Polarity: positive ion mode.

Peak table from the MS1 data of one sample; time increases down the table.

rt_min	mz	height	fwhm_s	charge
3.99	652.892	8.6e3	2	-
3.99	645.902	8.1e3	2	-
3.99	521.321	7.1e3	2	-
3.99	525.922	7.1e3	2	-
3.99	520.331	6.5e3	1	-
3.99	862.854	6.2e3	2	-
3.99	521.119	5.6e3	2	-
3.99	646.156	4.4e3	2	-
4.00	661.169	3.5e4	2	-
4.00	662.408	3.3e4	2	-
4.00	660.917	2.5e4	2	2
4.00	532.543	1.9e4	2	-
4.00	663.648	1.6e4	2	-
4.00	533.733	1.6e4	2	-
4.00	530.126	9.9e3	1	-
4.00	534.727	9.8e3	1	-
4.00	662.909	9.7e3	2	-
4.00	862.513	9.0e3	3	-
4.00	533.932	7.0e3	2	-
4.00	534.926	5.9e3	1	-
4.00	653.876	4.3e3	1	-
4.00	533.535	2.5e4	2	-
4.00	662.159	2.5e4	2	-
4.00	542.543	2.4e4	2	-
4.00	533.331	2.0e4	2	-
4.00	534.325	1.3e4	2	-
4.00	663.399	1.3e4	2	2
4.00	532.343	1.2e4	2	-
4.00	661.672	1.2e4	2	-
4.00	875.215	1.2e4	2	3
4.00	876.864	1.0e4	2	3
4.00	532.742	9.9e3	2	-
4.00	529.137	8.4e3	2	-
4.00	656.908	8.4e3	3	-
4.00	528.934	5.2e3	1	-
4.00	657.161	5.1e3	1	-
4.00	648.394	4.4e3	2	-
4.01	673.416	4.3e4	2	-
4.01	672.174	4.2e4	2	-
4.01	542.334	3.6e4	3	-
4.01	542.134	3.2e4	2	-
4.01	671.924	3.1e4	2	2
4.01	673.162	3.1e4	2	2
4.01	543.335	2.4e4	2	-
4.01	543.134	2.0e4	2	-
4.01	550.349	1.7e4	3	-
4.01	674.656	1.7e4	3	-
4.01	674.405	1.6e4	2	-
4.01	672.677	1.6e4	2	-
4.01	889.881	1.3e4	2	3
4.01	673.914	1.3e4	2	-
4.01	891.537	1.2e4	2	3
4.01	538.931	1.1e4	2	-
4.01	537.941	1.0e4	2	-
4.01	667.916	7.9e3	2	-
4.01	537.739	7.5e3	2	-
4.01	675.890	5.2e3	2	-
4.01	298.045	4.4e4	1	-
4.01	101.949	8.6e3	101	-
4.01	231.907	7.9e3	8	-
4.01	273.955	6.7e3	7	-
4.02	684.420	4.5e4	2	-
4.02	550.945	3.8e4	2	-
4.02	550.148	3.8e4	2	-
4.02	552.137	3.5e4	2	-
4.02	684.171	3.4e4	2	2
4.02	682.932	3.2e4	2	2
4.02	549.955	3.1e4	2	-
4.02	551.935	2.2e4	2	-
4.02	683.682	1.9e4	2	-
4.02	552.339	1.9e4	2	-
4.02	904.557	1.8e4	2	3
4.02	546.746	1.5e4	2	-
4.02	551.549	1.5e4	2	-
4.02	547.741	1.5e4	2	-
4.02	684.922	1.4e4	2	-
4.02	906.211	1.4e4	2	3
4.02	678.924	1.2e4	2	-
4.02	547.938	1.0e4	2	-
4.02	546.545	9.4e3	2	-
4.02	552.534	7.3e3	2	-
4.02	167.549	4.9e3	31	-
4.02	788.614	4.5e3	14	-
4.02	556.116	4.4e3	2	-
4.03	560.147	4.5e4	2	-
4.03	551.147	4.3e4	2	-
4.03	693.937	4.3e4	2	2
4.03	560.942	4.3e4	2	-
4.03	695.178	4.3e4	2	2
4.03	559.159	4.1e4	2	-
4.03	558.756	3.5e4	2	-
4.03	560.741	3.4e4	2	-
4.03	685.663	2.4e4	2	-
4.03	560.351	2.3e4	2	-
4.03	919.237	2.1e4	2	3
4.03	695.925	1.8e4	2	2
4.03	920.886	1.8e4	2	3
4.03	555.749	1.3e4	1	-
4.03	553.128	1.2e4	2	-
4.03	561.737	1.1e4	2	-
4.03	689.675	8.9e3	2	-
4.03	560.520	7.5e3	2	-
4.03	557.317	6.8e3	2	-
4.03	567.965	4.9e4	2	-
4.03	704.945	4.4e4	2	2
4.03	705.697	3.0e4	2	-
4.03	568.164	2.4e4	2	-
4.03	706.934	2.3e4	2	-
4.03	564.356	2.2e4	2	-
4.03	707.426	2.2e4	2	2
4.03	565.548	1.9e4	2	-
4.03	565.144	1.8e4	2	-
4.03	570.147	1.7e4	2	-
4.03	570.928	1.2e4	2	-
4.03	922.535	8.4e3	1	3
4.03	573.728	7.5e3	2	-
4.03	697.901	7.3e3	2	-
4.03	564.922	7.2e3	2	-
4.03	412.777	6.0e3	18	-
4.03	699.405	5.6e3	1	-
4.03	571.522	4.7e3	1	-
4.04	706.184	4.5e4	2	2
4.04	567.563	4.4e4	2	-
4.04	569.544	3.9e4	2	-
4.04	569.948	3.6e4	2	-
4.04	569.156	3.1e4	2	-
4.04	707.676	3.1e4	2	-
4.04	933.909	2.7e4	2	3
4.04	565.349	2.4e4	2	1
4.04	935.560	2.3e4	2	3
4.04	578.952	2.1e4	2	-
4.04	694.685	2.1e4	2	-
4.04	570.739	2.0e4	2	-
4.04	700.936	1.5e4	2	-
4.04	570.525	1.4e4	2	-
4.04	589.953	1.2e4	1	-
4.04	708.907	1.1e4	2	-
4.04	708.177	9.3e3	2	-
4.04	574.927	9.2e3	1	-
4.04	937.880	8.5e3	2	-
4.04	710.160	8.0e3	2	-
4.04	581.534	7.7e3	2	-
4.04	570.324	7.2e3	2	-
4.04	708.656	7.1e3	2	2
4.04	571.126	6.7e3	1	-
4.04	939.530	6.6e3	1	-
4.04	572.726	5.5e3	1	-
4.04	574.725	5.4e3	2	-
4.04	715.949	4.9e4	2	2
4.04	717.189	4.8e4	2	2
4.04	577.958	3.9e4	2	-
4.04	718.683	3.7e4	2	-
4.04	948.582	3.1e4	2	3
4.04	574.150	2.8e4	2	-
4.04	576.969	2.8e4	3	-
4.04	573.162	2.7e4	2	-
4.04	950.240	2.7e4	2	3
4.04	717.940	2.5e4	2	-
4.04	579.543	2.3e4	3	-
4.04	579.346	2.1e4	2	-
4.04	573.951	1.9e4	2	-
4.04	574.353	1.7e4	2	-
4.04	711.943	1.5e4	2	-
4.04	414.336	1.3e4	2	-
4.04	591.138	1.3e4	1	-
4.04	951.885	1.2e4	2	3
4.04	589.755	1.1e4	2	-
4.04	582.532	9.4e3	2	-
4.04	711.689	9.4e3	2	2
4.04	713.184	8.0e3	1	-
4.04	580.329	8.0e3	2	-
4.04	579.130	7.6e3	1	-
4.04	583.530	6.7e3	1	-
4.04	712.911	6.7e3	1	-
4.04	567.323	4.5e3	1	-
4.05	578.755	4.3e4	2	-
4.05	585.776	4.1e4	2	-
4.05	582.957	3.9e4	2	1
4.05	727.711	3.6e4	2	-
4.05	582.759	2.7e4	2	1
4.05	587.759	2.7e4	2	-
4.05	582.166	2.6e4	1	-
4.05	718.431	2.3e4	2	2
4.05	588.135	2.0e4	2	1
4.05	586.965	2.0e4	1	-
4.05	953.872	1.3e4	2	-
4.05	587.937	1.2e4	2	-
4.05	719.911	1.1e4	2	-
4.05	954.210	1.1e4	2	-
4.05	571.948	1.0e4	2	-
4.05	719.665	9.2e3	2	2
4.05	588.736	9.0e3	1	-
4.05	208.943	6.5e3	64	-
4.05	739.950	3.8e4	2	2
4.05	965.243	3.7e4	2	3
4.05	729.689	3.7e4	2	-
4.05	963.260	3.1e4	2	3
4.05	591.964	2.6e4	2	1
4.05	729.437	2.5e4	2	2
4.05	583.154	2.2e4	2	-
